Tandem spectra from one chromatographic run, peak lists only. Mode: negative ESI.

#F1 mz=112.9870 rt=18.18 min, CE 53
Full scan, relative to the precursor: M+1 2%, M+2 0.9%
Peak m/z	int
52.7286	74
68.9957	999
70.5533	78

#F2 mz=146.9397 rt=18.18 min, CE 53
Peak m/z	int
53.7203	52
57.2305	51
61.9882	999
70.4100	49
83.1628	53
88.6363	55
94.1692	64
102.9502	82
108.2671	63

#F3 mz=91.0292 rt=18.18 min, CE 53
Peak m/z	int
68.6619	199
84.0659	185
91.0292	999

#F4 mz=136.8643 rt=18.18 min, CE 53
Peak m/z	int
67.8419	123
93.0354	999
103.3372	161
117.0340	151
136.8641	584

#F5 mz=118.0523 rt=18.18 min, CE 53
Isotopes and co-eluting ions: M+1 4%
Peak m/z	int
53.9407	260
70.0282	328
72.0093	522
74.0249	999
86.0945	348
118.0519	320

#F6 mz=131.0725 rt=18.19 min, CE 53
Peak m/z	int
72.9659	450
85.0665	867
114.0220	521
131.0726	999

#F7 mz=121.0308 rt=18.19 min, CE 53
Peak m/z	int
69.0018	153
80.5070	192
90.5570	200
98.8763	186
121.0306	999

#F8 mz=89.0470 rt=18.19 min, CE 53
Peak m/z	int
71.0139	999
72.9932	204
87.0095	467

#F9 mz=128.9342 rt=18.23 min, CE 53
Peak m/z	int
63.0091	299
84.9436	999
85.9991	319

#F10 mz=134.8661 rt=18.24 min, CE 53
Peak m/z	int
89.0247	80
91.0871	71
102.5057	68
134.8667	999

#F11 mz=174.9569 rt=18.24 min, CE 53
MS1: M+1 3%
Peak m/z	int
52.9919	159
61.9883	239
90.9722	345
118.9676	596
146.9617	999
151.0163	226

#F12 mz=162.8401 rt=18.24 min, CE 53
Peak m/z	int
75.1041	378
80.1160	339
119.1368	377
146.0160	336
162.8403	999

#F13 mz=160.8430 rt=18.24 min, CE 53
Peak m/z	int
59.0137	386
71.0138	323
73.0297	465
78.0251	295
160.8436	999

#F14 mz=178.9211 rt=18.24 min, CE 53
Peak m/z	int
51.5957	736
59.6733	817
70.2777	999

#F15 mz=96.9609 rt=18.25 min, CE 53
Peak m/z	int
78.9592	501
79.9577	331
96.9610	999

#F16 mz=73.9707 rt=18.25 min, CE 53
Peak m/z	int
50.7821	846
50.8535	863
50.8765	826
52.5962	847
53.9594	778
54.6906	917
56.2030	953
57.2120	855
58.2888	879
61.9723	836
63.9993	780
65.0822	999
65.1364	963
66.4716	998
66.7780	827
67.0199	833
68.0533	810
71.6820	885
71.8292	892
72.0299	985

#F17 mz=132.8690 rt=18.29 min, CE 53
Peak m/z	int
50.9377	72
51.1120	65
59.5636	81
86.8617	76
120.9580	75
125.3156	92
132.8690	999

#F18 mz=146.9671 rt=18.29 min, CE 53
Peak m/z	int
61.9883	999
68.8972	29
74.0498	26
87.9258	37
89.0250	64
91.9745	35
100.9891	28
105.9745	26
113.1480	29

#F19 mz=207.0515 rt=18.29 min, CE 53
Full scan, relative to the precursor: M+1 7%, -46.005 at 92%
Peak m/z	int
51.8927	719
57.7292	892
58.1312	947
66.4144	984
72.4914	890
145.2693	952
161.0466	999

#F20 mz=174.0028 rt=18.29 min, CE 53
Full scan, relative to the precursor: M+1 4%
Peak m/z	int
53.1911	44
54.7932	46
61.9882	999
90.6419	53
121.0351	51

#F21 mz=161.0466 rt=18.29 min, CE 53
Peak m/z	int
59.0138	639
73.0298	999
111.0925	426

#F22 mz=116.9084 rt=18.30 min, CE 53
Peak m/z	int
53.0095	324
71.0503	764
72.9430	378
73.0295	539
73.0984	375
75.9362	377
91.9737	495
99.9271	999

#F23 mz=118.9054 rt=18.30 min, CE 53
Peak m/z	int
70.0325	795
116.9360	999

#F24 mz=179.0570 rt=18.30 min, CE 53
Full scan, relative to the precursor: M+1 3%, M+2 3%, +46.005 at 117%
Peak m/z	int
53.8215	504
57.9757	999
60.3691	581
80.5127	606
118.8023	644
141.5467	715

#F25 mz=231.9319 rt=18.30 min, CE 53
Peak m/z	int
59.1214	853
65.8947	878
72.1550	813
73.2584	707
80.5903	799
91.9746	999
102.0308	851

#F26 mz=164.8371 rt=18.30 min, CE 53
Peak m/z	int
91.9729	893
110.8991	762
117.8550	742
164.8371	999

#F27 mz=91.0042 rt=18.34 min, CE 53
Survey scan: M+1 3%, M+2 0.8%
Peak m/z	int
50.8993	851
53.4659	971
55.5259	838
69.8762	999
75.8152	889
76.6006	880

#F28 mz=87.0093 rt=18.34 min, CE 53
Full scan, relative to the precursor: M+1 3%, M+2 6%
Peak m/z	int
50.1189	200
57.0334	180
65.8948	233
81.3530	187
87.0093	999

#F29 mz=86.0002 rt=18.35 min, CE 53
Peak m/z	int
60.2453	724
63.2059	646
70.7930	671
72.8157	764
86.0003	999

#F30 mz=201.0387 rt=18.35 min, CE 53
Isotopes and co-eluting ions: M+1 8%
Peak m/z	int
51.3778	265
62.6731	253
67.1142	251
71.7962	250
73.6277	249
89.0251	999
91.7364	256
91.9746	316
99.7237	250

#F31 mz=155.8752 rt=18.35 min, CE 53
Peak m/z	int
55.8128	112
57.9756	999
66.3922	117
69.4262	111
70.1405	110
109.3149	123
146.8619	127
148.4354	140
155.8749	211

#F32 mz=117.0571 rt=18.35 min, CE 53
Peak m/z	int
57.9170	487
71.0505	539
73.0299	553
90.9167	455
99.9269	999
117.0571	504

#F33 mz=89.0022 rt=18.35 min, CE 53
Peak m/z	int
71.0140	999
87.0092	687

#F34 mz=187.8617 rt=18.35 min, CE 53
Peak m/z	int
66.9172	878
84.0297	999
86.0172	987
156.0782	919

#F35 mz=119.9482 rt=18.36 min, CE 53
Peak m/z	int
54.8456	128
59.6635	129
60.2544	145
61.9883	999
72.2811	156
74.0812	153
101.5601	158

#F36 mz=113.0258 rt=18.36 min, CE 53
Peak m/z	int
51.2109	74
68.9958	999
69.8562	67
85.0299	84
98.1965	87
102.0374	80

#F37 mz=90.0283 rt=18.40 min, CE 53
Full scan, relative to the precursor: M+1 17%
Peak m/z	int
51.2086	39
66.9208	39
76.8583	48
83.3611	41
90.0285	999

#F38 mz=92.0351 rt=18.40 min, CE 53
Peak m/z	int
54.7709	54
70.5609	50
70.7800	59
74.0242	74
78.6583	59
92.0352	999

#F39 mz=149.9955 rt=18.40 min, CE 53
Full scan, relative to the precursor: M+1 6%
Peak m/z	int
56.0061	878
59.9452	793
85.0536	999
100.0541	843

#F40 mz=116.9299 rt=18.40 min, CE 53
Peak m/z	int
50.1220	137
75.5056	169
80.5379	170
93.8081	206
99.9268	999
116.9301	518

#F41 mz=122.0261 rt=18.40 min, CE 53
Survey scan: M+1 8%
Peak m/z	int
51.8873	370
56.5803	383
58.6238	454
61.9882	790
64.8808	419
74.7703	453
94.0307	999
122.0262	770

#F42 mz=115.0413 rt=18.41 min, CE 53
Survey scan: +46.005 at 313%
Peak m/z	int
53.2040	804
57.8994	852
58.9300	999

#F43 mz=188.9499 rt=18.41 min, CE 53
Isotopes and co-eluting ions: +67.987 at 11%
Peak m/z	int
50.1247	701
53.6884	699
66.9272	908
74.2147	932
75.6214	715
79.5753	709
83.8085	787
105.3247	841
105.6224	906
121.6527	825
144.9608	999

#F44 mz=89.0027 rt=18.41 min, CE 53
Peak m/z	int
71.0140	999
87.0094	570

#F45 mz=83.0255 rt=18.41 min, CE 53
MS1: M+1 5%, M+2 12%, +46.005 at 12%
Peak m/z	int
55.1380	365
65.1296	411
83.0258	999

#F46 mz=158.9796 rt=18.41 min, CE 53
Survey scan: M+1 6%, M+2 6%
Peak m/z	int
50.9430	621
58.7306	598
81.3961	751
95.5855	853
130.9841	999

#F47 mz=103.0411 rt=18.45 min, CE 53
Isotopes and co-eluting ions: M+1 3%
Peak m/z	int
57.0344	636
59.0137	999
73.0298	748
103.0412	828

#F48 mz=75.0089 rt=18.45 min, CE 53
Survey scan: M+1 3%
Peak m/z	int
60.0127	80
67.2674	87
71.2774	87
75.0090	999

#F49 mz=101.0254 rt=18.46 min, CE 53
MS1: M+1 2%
Peak m/z	int
59.0136	639
59.0586	296
62.9789	321
73.0296	999
91.0092	387
91.8857	390
101.0252	512

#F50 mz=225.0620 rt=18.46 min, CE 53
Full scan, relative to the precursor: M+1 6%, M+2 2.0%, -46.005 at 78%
Peak m/z	int
53.6593	477
55.1274	446
59.0136	999
65.1563	462
67.4781	562
77.1088	448
81.5266	629
98.6409	513
184.6895	542

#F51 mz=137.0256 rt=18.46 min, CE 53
Peak m/z	int
59.0236	209
67.0334	173
93.0355	999
113.8928	191
121.8524	213
133.0962	219

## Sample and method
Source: Rattus norvegicus
Acquired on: Thermo Q Exactive Orbitrap
Preparation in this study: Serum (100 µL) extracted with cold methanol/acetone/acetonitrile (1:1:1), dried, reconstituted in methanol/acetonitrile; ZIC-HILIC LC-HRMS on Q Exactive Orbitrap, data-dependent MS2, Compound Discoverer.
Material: serum
Dose: 15 mg/kg/day
Treatment: fluoxetine
Health: control (group housed)
Time: 3 weeks treatment
Project: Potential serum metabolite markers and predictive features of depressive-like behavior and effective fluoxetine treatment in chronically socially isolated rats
